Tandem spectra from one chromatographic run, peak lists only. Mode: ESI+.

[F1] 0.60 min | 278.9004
++++ > 50 %: 164.921 | +++ 15–50 %: 221.018 | ++ 4–15 %: 277.088 / 228.021 / 226.056 / 222.023 / 220.950 / 210.010 / 177.060 / 176.036 / 104.108 / 80.946

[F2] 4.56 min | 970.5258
++++ > 50 %: 473.276 / 229.155 | +++ 15–50 %: 970.526 / 743.383 / 742.376 / 683.412 / 474.279 | ++ 4–15 %: 770.441 / 724.358 / 714.384 / 684.419 / 600.296 / 499.255 / 498.252 / 470.260 / 455.270 / 445.205 / 427.272 / 385.170 / 376.222 / 298.176 / 245.129 / 230.159 / 217.135 / 211.142 / 185.094 / 183.149 | + ≤ 4 %: 952.525 / 771.451 / 595.311 / 542.297 / 475.277 / 367.162 / 342.130 / 288.121 / 159.094

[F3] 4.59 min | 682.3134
++++ > 50 %: 471.296 / 358.213 / 245.128 / 215.139 | +++ 15–50 %: 443.300 / 324.230 / 217.132 / 211.145 / 183.151 / 86.096 | ++ 4–15 %: 472.303 / 444.304 / 379.243 / 359.214 / 353.255 / 340.203 / 328.226 / 325.237 / 296.235 / 268.164 / 263.137 / 261.160 / 246.130 / 235.113 / 229.155 / 223.106 / 212.149 / 199.181 / 175.107 / 171.112 / 159.088 / 157.100 / 155.080 / 143.119 / 136.074 / 120.079

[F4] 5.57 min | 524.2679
++++ > 50 %: 382.275 / 272.165 / 258.149 | +++ 15–50 %: 442.296 / 441.163 / 423.153 / 383.278 / 326.212 / 232.133 | ++ 4–15 %: 443.303 / 442.166 / 424.161 / 400.285 / 343.194 / 341.307 / 340.229 / 327.217 / 313.204 / 301.202 / 300.193 / 299.187 / 298.179 / 284.164 / 273.170 / 271.155 / 270.149 / 259.152 / 244.132 / 233.138 / 230.117 / 218.121 / 184.073 / 180.102 / 172.114 / 158.099 / 104.107

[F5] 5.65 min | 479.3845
++++ > 50 %: 479.382 | +++ 15–50 %: 420.312 / 401.231 / 383.220 / 158.081 / 116.070 | ++ 4–15 %: 421.315 / 402.297 / 400.284 / 398.261 / 382.276 / 133.100 / 119.085 / 112.077 / 105.070 / 95.084 / 88.076 | + ≤ 4 %: 403.305 / 402.228 / 397.330 / 381.265 / 361.232 / 248.129 / 175.143 / 109.098

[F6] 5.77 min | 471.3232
++++ > 50 %: 184.073 | +++ 15–50 %: 287.176 | ++ 4–15 %: 411.303 / 366.276 / 242.154 / 185.077 / 124.999 / 86.096 / 84.081 | + ≤ 4 %: 412.302 / 404.218 / 367.285 / 299.173 / 285.245 / 282.224 / 256.167 / 186.128 / 173.115 / 172.111 / 159.116 / 158.092 / 145.099 / 109.100 / 81.069

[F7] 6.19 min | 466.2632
++++ > 50 %: 384.290 | +++ 15–50 %: 385.294 / 232.134 / 184.074 / 180.102 / 104.107 | ++ 4–15 %: 386.295 / 328.229 / 325.278 / 274.181 / 273.172 / 272.165 / 260.165 / 246.147 / 234.147 / 233.140 / 137.133 / 124.999 / 95.086 | + ≤ 4 %: 329.234 / 316.230 / 314.212 / 300.197 / 284.238 / 258.149 / 245.139 / 244.137 / 220.132 / 194.114 / 181.108 / 172.113 / 166.063 / 105.071 / 101.059 / 86.098 / 81.070

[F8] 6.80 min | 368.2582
++++ > 50 %: 368.260 | +++ 15–50 %: 366.272 / 365.267 | ++ 4–15 %: 350.246 / 348.265 / 347.264 / 175.137 / 157.099 / 145.102 / 93.072 | + ≤ 4 %: 288.195 / 105.071

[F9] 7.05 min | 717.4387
++++ > 50 %: 717.438 | ++ 4–15 %: 601.266 / 555.379 / 375.249 / 184.073 | + ≤ 4 %: 556.385 / 413.195

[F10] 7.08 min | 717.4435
++++ > 50 %: 717.439 | ++ 4–15 %: 601.266 / 555.384 / 184.072 | + ≤ 4 %: 602.271 / 487.274

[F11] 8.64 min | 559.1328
++++ > 50 %: 559.129 | ++ 4–15 %: 486.434 / 184.890 / 123.116 / 123.042

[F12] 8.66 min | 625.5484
++++ > 50 %: 622.028 | +++ 15–50 %: 623.031 / 540.004 / 164.919 | ++ 4–15 %: 625.552 / 624.031 / 559.024 / 558.013 / 541.008 / 478.988 / 477.986 / 475.998 / 393.970 / 380.317 / 379.333 / 351.959 / 331.954 / 116.070 / 115.087 | + ≤ 4 %: 413.970 / 398.352 / 397.343 / 373.966 / 365.315 / 353.957 / 351.296 / 347.298 / 311.945 / 267.940 / 184.890

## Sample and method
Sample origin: Kyphosus
Acquired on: maXis
Preparation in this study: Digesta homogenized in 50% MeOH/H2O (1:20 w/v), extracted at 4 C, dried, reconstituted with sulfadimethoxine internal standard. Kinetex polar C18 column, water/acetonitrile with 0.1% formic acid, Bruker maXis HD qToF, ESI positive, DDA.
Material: gut digesta
Extract: 50% MeOH/H2O
Method: polar C18, ESI positive, DDA, maXis HD
Gut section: hindgut 3
Study: Fishgut Samples from Kona June 2019
